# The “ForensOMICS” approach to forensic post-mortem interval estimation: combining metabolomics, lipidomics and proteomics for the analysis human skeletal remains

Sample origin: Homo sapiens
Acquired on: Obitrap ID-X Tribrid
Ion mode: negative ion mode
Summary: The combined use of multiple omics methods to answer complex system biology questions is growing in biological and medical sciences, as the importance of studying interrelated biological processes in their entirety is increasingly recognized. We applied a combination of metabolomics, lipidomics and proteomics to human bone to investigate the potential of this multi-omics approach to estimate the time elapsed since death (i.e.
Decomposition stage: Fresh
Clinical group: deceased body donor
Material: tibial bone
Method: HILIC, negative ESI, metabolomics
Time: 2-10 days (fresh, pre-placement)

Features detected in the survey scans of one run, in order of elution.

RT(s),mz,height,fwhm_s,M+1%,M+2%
144,657.136,1.3e5,6,52,46
144,738.273,1.2e5,6,28,-
144,806.260,7.9e4,6,49,-
144,536.796,7.3e4,6,-,-
144,1171.633,7.3e4,4,44,-
144,1103.646,7.2e4,5,63,-
144,543.896,6.9e4,6,-,-
144,734.261,5.2e4,7,37,41
144,693.292,4.6e4,8,-,-
144,721.487,3.8e4,12,-,-
144,394.331,3.6e4,6,42,-
144,740.435,3.6e4,4,-,-
144,553.124,3.1e4,11,-,-
144,550.312,3.0e4,10,-,-
145,666.274,7.5e4,6,32,46
145,874.247,6.5e4,6,34,-
145,535.384,4.1e4,25,-,-
145,761.279,3.3e4,6,-,-
146,670.286,1.3e5,6,37,-
146,660.280,1.1e5,6,32,-
146,598.287,9.2e4,7,35,-
146,880.264,9.1e4,6,-,-
146,625.305,5.3e4,7,-,-
146,760.270,3.8e4,8,-,-
146,872.601,3.2e4,5,57,-
146,479.276,3.0e4,8,-,-
146,361.273,1.1e5,10,24,-
146,557.319,8.4e4,7,23,-
146,379.320,5.5e4,5,-,-
146,1130.664,3.4e4,4,-,-
146,1197.649,3.4e4,4,-,-
147,419.255,1.1e5,6,37,-
147,708.274,3.5e4,6,-,-
147,507.328,3.4e4,5,-,-
147,556.315,7.0e4,6,-,-
147,618.307,6.9e4,7,45,-
148,770.305,1.3e5,7,-,-
148,471.331,7.9e4,6,30,-
148,1087.689,5.4e4,4,53,-
148,1129.661,4.8e4,6,-,-
148,867.616,4.8e4,8,36,-
148,520.264,4.6e4,6,-,-
148,686.295,4.5e4,7,-,-
148,906.280,4.0e4,7,-,-
148,439.352,4.0e4,13,-,-
148,433.189,3.8e4,5,-,-
148,916.630,3.5e4,5,86,-
148,832.275,3.2e4,6,-,-
148,583.334,3.0e4,5,-,-
149,371.219,1.3e5,5,26,-
149,707.544,1.2e5,6,55,30
149,506.323,7.2e4,7,-,-
149,838.292,6.7e4,8,44,-
149,417.335,5.6e4,4,-,-
149,443.347,5.5e4,6,-,-
149,764.288,4.7e4,8,27,-
149,696.302,4.5e4,8,-,-
149,624.302,4.1e4,6,-,-
149,783.560,3.7e4,6,-,-
149,844.249,3.5e4,3,-,-
149,677.552,3.4e4,6,-,-
149,560.321,3.3e4,4,-,-
149,602.368,1.2e5,6,45,-
149,607.471,7.8e4,4,47,-
149,625.429,3.7e4,6,-,-
150,771.309,4.4e4,8,-,-
150,439.305,3.5e4,5,-,-
150,825.571,3.0e4,11,-,-
150,546.279,8.4e4,6,23,-
150,353.141,7.2e4,4,-,-
150,809.575,6.3e4,8,41,-
150,403.156,5.9e4,5,-,-
150,614.266,3.6e4,6,-,-
150,585.490,3.4e4,4,-,-
150,723.501,2.9e4,17,64,-
151,422.326,1.2e5,5,37,-
151,852.556,6.1e4,6,68,-
151,369.084,5.4e4,54,-,-
151,651.445,4.4e4,8,54,-
151,495.065,4.2e4,9,-,-
151,772.374,3.0e4,6,-,-
151,697.484,8.4e4,11,52,-
151,701.162,7.2e4,5,52,42
151,370.159,3.5e4,11,-,-
151,751.496,3.2e4,12,-,-
152,485.346,9.7e4,6,42,-
152,553.035,9.3e4,5,43,28
152,781.544,4.1e4,6,-,-
152,661.521,4.1e4,4,52,-
152,732.438,3.8e4,10,-,-
152,697.447,3.0e4,10,-,-
152,741.476,3.0e4,9,-,-
153,592.320,4.9e4,6,-,-
153,674.607,4.6e4,4,44,-
153,413.325,3.7e4,4,-,-
153,700.622,3.6e4,3,-,-
153,447.310,2.9e4,10,-,-
153,392.279,2.9e4,5,-,-
153,511.362,1.2e5,7,35,-
153,439.340,6.2e4,5,28,-
153,600.374,6.2e4,16,48,-
153,422.111,4.9e4,12,-,-
153,893.632,4.4e4,11,-,-
153,433.330,4.1e4,10,35,-
153,807.559,3.5e4,15,-,-
153,625.393,3.2e4,6,-,-
153,365.130,3.0e4,4,-,-
153,878.569,2.9e4,9,82,-
154,387.285,1.4e5,5,25,-
154,530.349,1.0e5,5,38,-
154,683.471,8.3e4,19,50,-
154,527.288,6.1e4,14,-,-
154,763.573,6.0e4,9,-,-
154,835.590,5.8e4,8,-,-
154,626.291,4.1e4,5,-,-
154,588.263,3.9e4,5,-,-
154,661.399,3.5e4,15,-,-
154,547.340,3.4e4,7,-,-
154,693.454,3.1e4,15,-,-
154,681.137,3.0e4,4,-,-
154,586.358,2.9e4,10,-,-
154,406.344,1.3e5,6,31,30
154,433.363,1.2e5,4,-,-
154,484.360,7.8e4,7,29,-
154,558.303,6.0e4,5,-,-
154,748.646,5.6e4,6,-,-
154,761.147,5.5e4,5,-,-
154,418.785,5.1e4,4,-,-
154,468.335,4.7e4,6,-,-
154,787.748,4.5e4,4,-,-
154,404.289,4.5e4,11,-,-
154,413.981,4.4e4,4,-,-
154,613.151,4.3e4,5,-,-
154,884.841,4.1e4,5,-,-
154,409.189,3.6e4,5,-,-
154,694.279,3.2e4,6,-,-
154,450.352,3.1e4,5,-,-
154,762.266,2.9e4,5,-,-
155,550.349,1.4e5,7,28,47
155,725.592,1.2e5,7,-,-
155,683.544,5.9e4,7,-,-
155,545.164,3.6e4,5,-,-
155,677.461,3.1e4,13,-,-
155,627.144,2.9e4,11,64,-
156,570.337,5.1e4,16,-,-
156,381.335,4.6e4,6,-,-
156,622.332,4.0e4,7,-,-
156,477.357,3.1e4,10,-,-
156,367.086,2.9e4,17,-,-
156,355.284,9.7e4,5,24,-
156,368.279,8.5e4,4,26,-
156,715.453,5.4e4,8,58,42
156,521.081,4.9e4,7,52,47
156,578.380,4.6e4,6,39,-
156,1115.034,3.8e4,5,-,-
156,762.148,3.8e4,5,77,-
156,531.328,3.3e4,5,-,-
157,372.274,1.2e5,5,23,-
157,504.269,9.6e4,6,22,-
157,419.351,5.6e4,6,29,-
157,742.473,5.5e4,9,51,-
157,627.446,5.1e4,5,33,-
157,549.047,4.4e4,8,-,-
157,749.649,3.0e4,6,-,-
158,594.337,1.2e5,5,38,-
158,353.182,8.5e4,5,24,-
158,406.269,5.2e4,13,-,-
158,572.256,4.6e4,6,-,-
158,571.109,4.5e4,6,52,61
158,362.245,3.6e4,4,-,-
158,352.188,3.5e4,4,-,-
158,689.392,3.4e4,22,-,-
158,351.184,3.2e4,4,-,-
158,710.489,8.8e4,21,-,-
158,662.324,6.2e4,7,-,-
158,416.300,4.2e4,5,45,-
158,488.322,3.6e4,34,-,-
158,648.393,3.0e4,5,53,-
159,756.326,4.3e4,6,-,-
159,600.385,1.3e5,6,33,12
159,386.289,8.0e4,5,25,-
159,471.331,6.3e4,6,36,-
159,530.284,3.7e4,6,-,-
159,733.487,3.0e4,10,-,-
159,640.244,2.9e4,6,-,-
160,688.339,7.7e4,6,42,-
160,376.260,3.2e4,8,-,-
160,824.313,3.0e4,6,-,-
160,512.334,4.4e4,6,-,-
161,438.297,1.1e5,5,24,-
161,580.360,5.5e4,11,-,-
161,653.461,5.3e4,8,-,-
161,657.456,3.8e4,6,43,-
161,637.520,3.2e4,5,-,-
161,748.144,2.9e4,6,52,-
162,389.244,4.3e4,8,-,-
162,538.349,2.9e4,7,-,-
162,807.152,1.1e5,6,71,61
162,825.143,2.9e4,4,54,-
163,650.865,3.6e4,8,-,-
